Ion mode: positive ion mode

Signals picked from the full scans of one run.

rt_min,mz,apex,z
15.29,113.521,1.2e1,-
15.29,124.970,1.2e1,-
15.30,569.200,3.2e1,-
15.30,114.019,2.9e1,-
15.30,541.217,2.9e1,-
15.30,566.564,2.8e1,-
15.30,519.147,2.5e1,-
15.30,570.193,2.4e1,-
15.30,634.643,2.1e1,-
15.30,167.990,1.7e1,-
15.30,183.970,1.6e1,-
15.30,112.090,1.0e1,-
15.31,449.279,2.0e1,-
15.31,565.558,1.5e1,-
15.31,357.305,1.1e1,-
15.31,580.575,2.4e1,-
15.31,590.566,2.4e1,-
15.31,702.682,9.1e0,-
15.32,576.567,2.8e1,-
15.32,117.963,2.0e1,-
15.32,273.176,1.2e1,-
15.32,240.886,9.1e0,-
15.33,536.525,3.8e1,-
15.33,678.682,1.4e1,-
15.33,600.554,1.3e1,-
15.33,111.281,7.7e0,-
15.33,545.393,7.1e0,-
15.33,659.281,6.1e0,-
15.34,562.537,3.3e1,-
15.34,594.603,2.6e1,-
15.34,553.545,1.8e1,-
15.34,530.478,1.4e1,-
15.34,182.197,1.0e1,-
15.34,559.440,9.1e0,-
15.34,112.564,5.1e0,-
15.35,520.493,2.5e1,-
15.35,591.557,1.6e1,-
15.35,544.479,1.5e1,-
15.35,535.513,1.3e1,-
15.36,156.991,1.6e1,-
15.36,480.456,1.5e1,-
15.36,624.643,1.5e1,-
15.36,101.966,1.2e1,-
15.36,647.628,1.2e1,-
15.37,138.980,2.7e1,-
15.37,928.250,1.8e1,-
15.37,485.297,1.7e1,-
15.37,927.258,1.5e1,-
15.37,602.563,1.5e1,-
15.37,103.959,1.5e1,-
15.37,149.034,1.1e1,-
15.37,565.562,1.8e1,-
15.37,551.548,1.5e1,-
15.37,639.159,1.1e1,-
15.37,529.263,7.1e0,-
15.38,566.576,3.2e1,-
15.38,593.599,2.5e1,-
15.38,110.022,2.3e1,-
15.38,114.018,2.1e1,-
15.38,660.656,1.9e1,-
15.38,676.675,1.7e1,-
15.38,149.026,8.6e0,-
15.39,548.523,3.3e1,-
15.39,338.342,3.0e1,-
15.39,540.563,2.9e1,-
15.39,594.596,2.4e1,-
15.39,182.193,1.4e1,-
15.39,447.265,1.3e1,-
15.40,552.560,4.0e1,-
15.40,566.567,3.0e1,-
15.40,590.559,2.3e1,-
15.40,596.627,2.0e1,-
15.40,575.532,1.4e1,-
15.40,341.910,8.9e0,-
15.40,112.083,8.0e0,-
15.41,608.616,2.8e1,-
15.41,579.581,1.8e1,-
15.41,595.600,1.7e1,-
15.41,113.966,1.4e1,-
15.41,700.671,7.1e0,-
15.41,185.992,7.1e0,-
15.42,224.993,1.2e1,-
15.42,339.357,8.1e0,-
15.42,564.552,3.6e1,-
15.42,606.607,2.5e1,-
15.42,256.921,1.8e1,-
15.42,369.302,1.4e1,-
15.43,284.919,4.1e1,-
15.43,142.994,3.2e1,-
15.43,534.513,3.2e1,-
15.43,624.652,1.9e1,-
15.43,558.513,1.5e1,-
15.43,519.466,1.5e1,-
15.43,688.683,1.3e1,-
15.43,157.090,1.0e1,-
15.43,228.198,8.1e0,-
15.43,109.526,8.1e0,-
15.44,449.363,6.1e0,-
15.45,115.968,4.1e1,-
15.45,223.989,4.0e1,-
